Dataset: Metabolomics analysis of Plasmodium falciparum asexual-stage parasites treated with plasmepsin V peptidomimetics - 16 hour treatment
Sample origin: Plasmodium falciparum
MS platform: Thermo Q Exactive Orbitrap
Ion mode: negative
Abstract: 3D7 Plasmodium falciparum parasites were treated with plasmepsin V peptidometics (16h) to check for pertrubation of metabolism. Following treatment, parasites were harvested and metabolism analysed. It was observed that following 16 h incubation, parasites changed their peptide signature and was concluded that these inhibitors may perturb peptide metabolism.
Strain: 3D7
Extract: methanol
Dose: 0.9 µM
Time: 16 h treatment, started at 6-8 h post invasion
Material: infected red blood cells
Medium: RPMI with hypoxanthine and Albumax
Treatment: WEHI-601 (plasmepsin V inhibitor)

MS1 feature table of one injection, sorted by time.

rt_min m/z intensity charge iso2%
30.40 648.119 7.1e4 - -
30.40 919.701 6.0e4 - -
30.42 641.825 5.8e4 - -
30.42 100.979 5.7e4 - -
30.43 1142.618 8.2e4 - -
30.43 1001.335 6.1e4 - -
30.43 560.818 5.8e4 - -
30.45 739.262 9.5e4 - -
30.45 730.787 5.8e4 - -
30.48 746.755 6.9e4 - -
30.48 188.972 5.9e4 - -
30.48 100.998 5.8e4 - -
30.50 736.799 1.0e5 - -
30.50 124.972 8.3e4 - -
30.50 233.155 5.7e4 - -
30.51 381.204 7.4e4 - -
30.51 984.175 6.6e4 - -
30.51 122.958 5.9e4 - -
30.51 992.692 5.6e4 - -
30.53 792.246 7.1e4 - -
30.55 188.911 7.3e4 - -
30.55 100.974 6.5e4 - -
30.55 228.894 5.5e4 - -
30.56 939.707 8.0e4 - -
30.56 800.771 7.6e4 - -
30.58 719.765 1.0e5 - -
30.58 683.773 6.2e4 - -
30.60 769.772 9.4e4 - -
30.60 739.763 9.1e4 - -
30.60 258.052 5.6e4 - -
30.61 686.780 8.6e4 - -
30.61 724.774 7.2e4 - -
30.63 1003.671 1.0e5 - -
30.63 504.859 7.8e4 - -
30.63 666.782 6.6e4 - -
30.63 652.815 5.7e4 - -
30.64 694.809 1.0e5 - -
30.64 91.639 7.4e4 - -
30.64 122.958 6.1e4 - -
30.66 1049.987 6.8e4 - -
30.69 188.917 6.3e4 - -
30.69 221.154 5.7e4 - -
30.71 825.061 5.4e4 - -
30.73 811.764 7.3e4 - -
30.73 193.051 7.1e4 - -
30.76 228.908 6.1e4 - -
30.77 860.049 1.3e5 - -
30.77 648.119 7.2e4 - -
30.77 944.025 7.1e4 - -
30.79 895.370 9.1e4 - -
30.79 599.834 6.2e4 - -
30.79 853.755 6.0e4 - -
30.81 772.248 8.6e4 - -
30.82 130.087 7.4e4 - -
30.85 188.968 7.5e4 - -
30.85 817.399 7.0e4 - -
30.85 100.997 6.9e4 - -
30.85 122.984 6.1e4 - -
30.89 825.228 8.4e4 - -
30.89 984.176 6.9e4 - -
30.90 580.315 8.9e4 - -
30.90 683.774 6.7e4 - -
30.90 100.979 6.5e4 - -
30.90 730.786 5.9e4 - -
30.90 379.889 5.5e4 - -
30.92 119.050 6.9e4 - -
30.92 222.915 6.0e4 - -
30.95 580.814 8.7e4 - -
30.95 702.794 7.9e4 - -
30.95 878.709 6.1e4 - -
30.97 420.878 8.0e4 - -
30.97 188.906 6.9e4 - -
30.98 633.299 7.7e4 - -
31.00 188.910 8.0e4 - -
31.00 100.974 7.2e4 - -
31.00 122.951 6.3e4 - -
31.02 853.754 6.0e4 - -
31.03 114.936 2.0e5 - -
31.03 855.728 9.1e4 - -
31.03 747.790 8.9e4 - -
31.03 641.825 7.0e4 - -
31.03 724.774 6.9e4 - -
31.05 227.202 7.2e4 - -
31.08 652.815 8.1e4 - -
31.08 682.125 6.1e4 - -
31.10 1001.335 6.9e4 - -
31.11 895.368 8.3e4 - -
31.13 705.799 9.7e4 - -
31.13 825.229 7.2e4 - -
31.13 130.087 6.8e4 - -
31.13 825.061 6.5e4 - -
31.16 515.850 1.1e5 - -
31.16 898.708 6.0e4 - -
31.16 227.167 5.9e4 - -
31.18 992.693 5.7e4 - -
31.19 256.236 8.7e4 - -
31.19 652.789 8.2e4 - -
31.19 1037.658 6.5e4 - -
31.19 746.754 5.8e4 - -
31.19 188.962 5.5e4 - -
